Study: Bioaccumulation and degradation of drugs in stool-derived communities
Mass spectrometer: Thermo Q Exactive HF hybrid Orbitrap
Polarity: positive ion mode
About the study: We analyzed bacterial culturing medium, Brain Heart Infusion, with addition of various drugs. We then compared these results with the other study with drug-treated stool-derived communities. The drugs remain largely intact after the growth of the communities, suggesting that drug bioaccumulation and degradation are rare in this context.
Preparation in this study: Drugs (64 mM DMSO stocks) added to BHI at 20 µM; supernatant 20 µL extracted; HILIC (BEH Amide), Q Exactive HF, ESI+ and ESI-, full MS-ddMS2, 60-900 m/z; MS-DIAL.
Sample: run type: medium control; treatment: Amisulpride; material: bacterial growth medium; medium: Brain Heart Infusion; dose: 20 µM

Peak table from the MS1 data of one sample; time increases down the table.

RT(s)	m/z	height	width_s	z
26	505.7499	5.5e5	2	-
26	196.0481	5.2e5	2	-
26	235.1078	5.2e5	3	-
26	237.1600	5.2e5	2	-
26	141.0659	4.8e5	3	-
26	205.0973	4.7e5	4	-
26	234.1126	4.7e5	2	-
26	257.1285	4.7e5	2	-
26	185.9834	4.6e5	7	-
26	225.1598	4.5e5	2	-
26	179.0816	4.3e5	3	-
26	154.1227	4.3e5	2	-
26	161.0711	4.3e5	6	-
26	233.1287	3.9e5	3	-
26	185.0922	3.4e5	8	-
26	164.0707	2.6e6	7	-
26	287.1967	1.7e6	2	-
26	120.0810	1.5e6	10	-
26	196.1334	1.4e6	3	-
26	301.2124	1.2e6	2	-
26	181.0261	1.1e6	2	-
26	332.9113	9.9e5	2	-
26	379.1065	9.7e5	5	-
26	61.2815	9.0e5	1	-
26	88.0761	8.0e5	6	-
26	160.0969	7.7e5	2	-
26	186.1127	7.7e5	4	-
26	307.9002	6.9e5	2	-
26	61.2825	6.8e5	1	-
26	198.0528	6.6e5	3	-
26	532.0109	6.5e5	1	-
26	107.0330	6.5e5	3	-
26	83.0608	6.2e5	5	-
26	261.1236	5.3e5	3	-
26	343.0582	4.7e5	2	-
26	130.0654	4.2e5	3	-
26	354.9322	4.2e5	9	-
26	94.0655	4.1e5	1	-
26	382.1434	3.8e5	2	-
26	92.0373	3.5e5	10	-
27	183.1129	3.5e6	7	1
27	90.0553	3.2e6	52	-
27	386.0802	2.5e6	4	1
27	158.0813	1.7e6	8	-
27	146.0812	8.8e5	2	-
27	427.1067	7.4e5	2	-
27	126.0552	6.7e5	6	-
27	340.2233	6.5e5	2	-
27	170.0813	6.5e5	8	-
27	169.0609	6.4e5	2	-
27	107.0529	6.2e5	6	-
27	189.1024	4.9e5	3	-
27	267.1106	3.8e5	2	-
27	170.0637	3.8e5	2	-
27	329.0255	4.4e6	3	1
27	370.0521	2.0e6	3	-
27	124.0759	1.8e6	4	-
27	133.0762	1.6e6	2	-
27	130.0864	1.0e6	10	-
27	192.1133	8.8e5	3	-
27	311.1966	7.9e5	3	-
27	160.0758	6.5e5	4	-
27	306.1214	6.0e5	2	-
27	127.0868	5.6e5	3	-
27	163.0868	4.1e5	8	-
27	384.0644	4.0e5	2	-
27	680.4807	3.9e5	7	-
27	220.1446	2.7e6	3	1
27	188.0932	2.7e6	2	-
27	151.0867	1.8e6	8	-
27	108.0811	1.4e6	2	-
27	268.0508	6.3e5	2	-
27	358.1764	5.3e5	3	-
28	122.0967	4.1e6	3	-
28	188.0742	1.5e6	7	-
28	61.0402	1.2e6	7	-
28	140.1071	9.4e5	2	-
28	300.1708	9.0e5	3	-
28	192.1020	8.7e5	9	-
28	286.1551	6.5e5	2	-
28	427.0626	5.6e5	2	-
28	318.8869	5.2e5	3	-
28	336.0847	4.7e5	5	-
28	360.0235	4.2e5	2	-
28	106.0406	3.9e5	5	-
28	162.0663	4.3e6	6	-
28	281.0221	2.7e6	6	1
28	239.9955	2.6e6	5	-
28	128.0708	2.4e6	8	-
28	385.9259	1.8e6	3	1
28	120.0446	1.4e6	4	-
28	233.1035	1.4e6	7	-
28	201.9912	8.7e5	6	-
28	198.1241	6.9e5	6	-
28	212.1006	4.0e5	2	-
28	201.1236	9.4e5	3	-
28	104.0709	7.3e5	14	-
28	120.0658	6.9e5	13	-
28	215.1392	5.9e5	7	-
28	239.0115	5.4e5	4	-
28	147.0918	4.6e5	3	-
28	367.1066	3.7e5	6	-
29	255.0766	2.2e6	2	-
29	317.2074	7.5e5	2	-
29	338.3419	4.0e5	6	-
29	315.1915	9.5e5	2	-
29	228.1232	8.4e5	4	-
29	230.1753	7.3e5	2	-
29	207.1242	4.3e5	6	-
30	301.1759	1.5e6	2	-
30	354.2390	1.2e6	2	1
30	199.1887	1.1e6	14	-
30	327.1914	1.0e6	2	-
30	407.9464	5.2e5	3	-
30	442.9839	4.4e5	3	-
30	100.1125	3.5e5	7	-
30	197.0010	4.1e6	3	-
30	155.9743	1.5e6	2	-
30	303.0429	9.7e5	2	-
30	199.0012	8.8e5	3	-
30	340.2233	8.6e5	4	-
30	216.1596	7.3e5	2	-
30	297.0534	6.9e5	7	-
30	173.9849	4.6e5	3	-
30	214.1441	3.9e5	4	-
30	167.0897	3.8e5	11	-
30	262.1075	3.4e5	4	-
30	114.0552	4.4e6	2	-
30	264.1596	7.4e5	3	-
30	156.0656	5.0e5	4	-
30	158.1541	4.5e5	6	-
31	60.0451	3.8e6	2	-
31	215.0851	1.1e6	7	-
31	110.5221	9.4e5	5	-
31	287.1601	6.3e5	4	-
31	70.0657	3.5e5	6	-
31	236.1282	1.8e6	4	1
31	74.0606	4.1e5	7	-
32	356.2546	4.0e6	2	1
32	124.0871	3.8e6	6	-
32	197.1731	2.7e6	14	-
32	271.2018	2.4e6	3	1
32	326.0800	2.3e6	6	1
32	144.1020	2.3e6	5	-
32	185.1286	2.3e6	4	-
32	116.0709	1.9e6	12	-
32	155.0816	1.9e6	4	-
32	194.1541	1.9e6	15	-
32	121.0762	1.8e6	5	-
32	111.0205	1.7e6	5	-
32	239.1391	1.6e6	3	-
32	398.2287	1.4e6	2	-
32	166.0975	1.3e6	3	-
32	158.1177	1.0e6	4	-
32	291.1704	1.0e6	3	-
32	126.0915	9.1e5	9	-
32	326.2076	8.0e5	2	-
32	265.1548	7.9e5	2	-
32	211.1079	7.8e5	4	-
32	300.1344	7.7e5	3	-
32	267.1342	7.6e5	3	-
32	225.1235	7.6e5	5	-
32	299.1603	7.3e5	3	-
32	324.1920	7.3e5	3	-
32	390.2388	7.2e5	2	-
32	112.0182	6.5e5	5	-
32	289.1759	6.0e5	4	-
32	384.3476	5.6e5	7	-
32	335.1968	5.1e5	3	-
32	163.0697	4.8e5	5	-
32	252.1345	3.5e5	4	-
32	285.1442	2.2e6	2	-
32	188.1282	2.2e6	3	-
32	231.1165	1.8e6	7	-
32	172.0969	1.4e6	4	-
32	275.1390	1.4e6	4	1
32	98.0604	1.1e6	5	-
32	310.0486	9.1e5	2	-
32	312.0641	8.0e5	2	-
32	343.2231	8.0e5	2	-
32	212.1282	7.9e5	3	-
32	143.0898	7.6e5	7	-
32	279.1703	6.1e5	2	-
32	273.1446	5.9e5	3	-
32	180.1132	5.2e5	3	-
32	305.1862	4.9e5	4	-
32	303.0098	4.7e5	2	-
32	313.1760	3.8e5	3	-
32	141.1023	3.7e5	4	-
32	218.1541	3.6e5	7	-
32	97.0400	2.1e6	4	-
32	152.0343	2.0e6	2	-
32	452.1829	1.7e6	3	-
32	112.0760	1.6e6	5	-
32	230.1389	1.5e6	4	-
32	227.0114	1.4e6	2	-
32	342.2388	1.2e6	3	-
32	243.1705	1.2e6	5	-
32	111.0556	9.4e5	3	-
32	171.1129	9.1e5	2	-
32	475.2591	6.2e5	2	-
32	200.0919	5.6e5	3	-
32	223.1078	5.5e5	3	-
32	237.1236	5.5e5	8	-
32	410.2285	5.3e5	2	-
32	360.1806	4.5e5	2	-
32	222.1125	4.4e5	2	-
32	289.1580	4.2e5	2	-
33	384.2131	4.4e6	6	1
33	169.0609	2.1e6	2	-
33	199.1442	1.3e6	2	-
33	233.9883	7.2e5	2	-
33	275.1602	7.0e5	3	-
33	116.0821	6.6e5	3	-
33	280.1270	4.0e5	2	-
33	311.1598	3.8e5	2	-
33	329.2074	3.4e5	2	-
33	196.9567	3.5e6	2	-
33	117.0060	3.4e6	1	-
33	217.9773	2.8e6	2	-
33	175.9828	2.6e6	3	-
33	319.1864	2.4e6	4	-
33	453.3072	1.8e6	2	1
33	301.2124	1.7e6	2	-
33	167.0816	1.6e6	2	-
33	194.1290	1.5e6	7	-
33	198.1125	1.0e6	2	-
33	241.0271	9.4e5	2	-
33	258.1458	8.7e5	7	-
33	398.2651	8.5e5	2	-
33	402.0747	7.1e5	2	-
33	239.1489	6.0e5	2	-
33	269.1862	4.8e5	6	-
33	224.1395	3.8e5	3	-
34	283.1055	1.1e6	2	-
34	182.0813	1.0e6	4	-
34	126.4943	4.7e6	1	-
34	147.0075	3.5e6	1	-
34	365.9029	3.3e6	2	-
34	324.8762	1.9e6	4	-
34	273.1809	1.9e6	9	-
34	134.9564	1.6e6	5	-
34	176.9509	1.2e6	2	-
34	170.1176	1.1e6	2	-
34	206.1289	9.8e5	6	-
34	158.0634	1.9e6	8	-
34	212.0919	1.6e6	5	-
34	223.9685	1.5e6	4	-
34	278.0144	1.5e6	1	-
34	135.0554	1.1e6	3	-
35	178.0897	4.2e6	3	-
35	145.9858	3.0e6	3	-
35	221.9731	2.5e6	9	-
35	62.9904	2.3e6	2	-
35	145.4896	2.6e6	5	-
35	111.0637	2.5e6	9	-
35	297.9633	1.1e6	2	-
35	402.8903	3.2e6	5	-
36	63.0070	2.6e6	6	-
36	161.0269	1.9e6	6	-
36	62.9905	3.5e6	5	-
36	373.0076	2.8e6	1	-
36	165.5013	2.7e6	4	-
36	81.0041	2.5e6	7	-
36	246.9316	1.3e6	4	-
37	143.9902	2.5e6	5	-
37	274.1837	1.9e6	7	-
37	157.5879	1.7e6	4	-
37	156.4848	1.4e6	2	-
37	254.9646	4.8e6	7	-
37	65.9941	2.6e6	7	-
37	83.0166	2.3e6	7	-
38	255.9629	2.0e6	7	-
38	292.1036	1.4e6	7	-
38	133.1053	1.4e6	3	-
39	162.0775	3.2e6	4	-
39	115.0504	2.8e6	4	-
39	181.0972	2.3e6	5	-
39	168.1019	1.5e6	2	-
39	146.0601	2.7e6	5	-
39	157.0721	2.6e6	2	-
39	160.0969	2.4e6	3	-
39	453.3074	1.2e6	3	-
39	339.1374	2.9e6	4	-
39	204.1232	2.6e6	4	-
39	126.4943	2.2e6	4	-
39	147.0075	1.4e6	6	-
39	158.1177	1.1e6	3	-
40	199.1886	1.6e6	16	-
40	134.9564	1.3e6	6	-
40	138.0914	3.8e6	7	-
40	197.1286	1.9e6	4	-
40	301.1186	1.2e6	4	-
41	305.1706	4.0e6	8	-
41	196.9567	2.6e6	8	-
41	217.9773	2.5e6	7	-
41	365.9030	1.7e6	5	-
41	336.1665	1.3e6	2	-
41	221.9679	1.1e6	7	-
41	176.9507	1.1e6	4	-
41	171.1492	9.0e5	17	-
41	167.0816	4.8e6	4	-
41	220.9763	1.4e6	6	-
41	104.0709	1.4e6	4	-
41	149.0710	3.4e6	4	-
41	361.0484	8.5e5	2	-
41	378.0386	8.2e5	2	-
42	204.0868	1.0e6	3	-
42	333.0570	5.6e5	3	-
42	236.9627	4.3e6	4	-
42	188.0918	1.1e6	5	-
42	241.0819	1.0e6	1	-
42	135.0554	1.0e6	3	-
42	284.1967	8.6e5	4	-
42	233.0956	7.0e5	4	-
42	180.9419	6.9e5	3	-
42	151.0867	5.9e5	4	-
42	277.9893	4.9e5	3	-
43	227.1391	4.7e6	6	-
43	154.0864	3.8e6	9	-
43	207.1856	2.6e6	5	-
43	128.5139	2.5e6	4	-
43	229.1548	2.3e6	5	-
43	108.0447	1.7e6	4	-
43	237.1234	8.7e5	4	-
43	292.0299	8.2e5	3	-
43	70.0656	8.2e5	10	-
43	224.1392	5.2e5	6	-
43	283.1653	4.3e5	7	-
43	79.0336	4.0e6	3	-
43	117.0060	2.3e6	6	-
43	236.0953	1.4e6	3	-
43	97.0400	6.6e5	5	-
43	280.1656	6.5e5	2	-
43	201.9758	6.3e5	2	-
43	88.0761	6.2e5	11	-
43	358.2336	4.4e5	6	-
43	128.0708	2.5e6	4	-
43	201.1235	1.8e6	5	-
43	199.9754	1.5e6	3	-
43	263.9988	1.1e6	2	-
43	309.1557	1.0e6	5	-
43	211.1442	8.0e5	10	-
43	282.1448	7.3e5	4	-
43	210.1239	5.3e5	3	-
43	328.2230	4.4e5	2	-
43	108.0008	4.2e5	3	-
44	122.0966	3.9e6	4	-
44	168.0631	3.3e6	3	-
44	72.0813	1.9e6	27	-
44	213.1024	1.5e6	3	-
44	331.9152	1.3e6	2	-
44	370.2338	1.3e6	7	1
44	239.1391	1.1e6	4	-
44	208.0969	9.5e5	5	-
44	198.1126	9.0e5	8	-
44	301.1757	8.5e5	3	-
44	301.0482	8.3e5	4	-
44	223.9884	8.2e5	11	-
44	291.1343	7.9e5	8	-
44	191.1392	6.7e5	2	-
44	278.0144	6.7e5	2	-
44	368.9026	5.9e5	2	-
44	228.1425	5.4e5	5	-
44	547.2794	5.2e5	4	-
44	96.0448	4.8e5	2	-
44	287.1601	4.4e5	9	-
44	260.9760	4.2e5	3	-
44	195.1228	3.9e5	8	-
44	167.1544	3.9e5	5	-
44	469.3025	3.8e5	4	-
44	106.0501	3.4e5	9	-
44	184.9856	3.5e6	18	-
44	139.9879	1.4e6	17	-
44	241.1699	1.4e6	3	-
44	511.2556	1.3e6	4	1
44	342.0750	9.9e5	3	-
44	218.9757	6.7e5	5	-
44	163.0866	6.5e5	6	-
44	227.0114	6.4e5	2	-
44	132.0657	5.6e5	3	-
44	169.9773	4.1e5	9	-
44	387.2029	3.9e5	6	-
44	81.0044	3.9e5	3	-
44	92.0373	3.7e5	9	-
45	124.0759	3.9e6	5	-
45	156.0656	3.9e6	3	-
45	114.0552	2.1e6	6	-
45	196.0581	8.1e5	3	-
45	296.0693	5.9e5	4	-
45	122.0602	5.2e5	6	-
45	331.1382	4.6e5	4	-
45	158.1540	4.4e5	10	-
45	287.1966	3.4e5	6	-
45	174.0762	2.1e6	3	-
45	288.1343	7.4e5	6	-
45	210.0762	3.8e5	3	-
46	159.1129	1.3e6	6	-
46	296.1353	8.7e5	6	-
46	358.0566	7.5e5	5	-
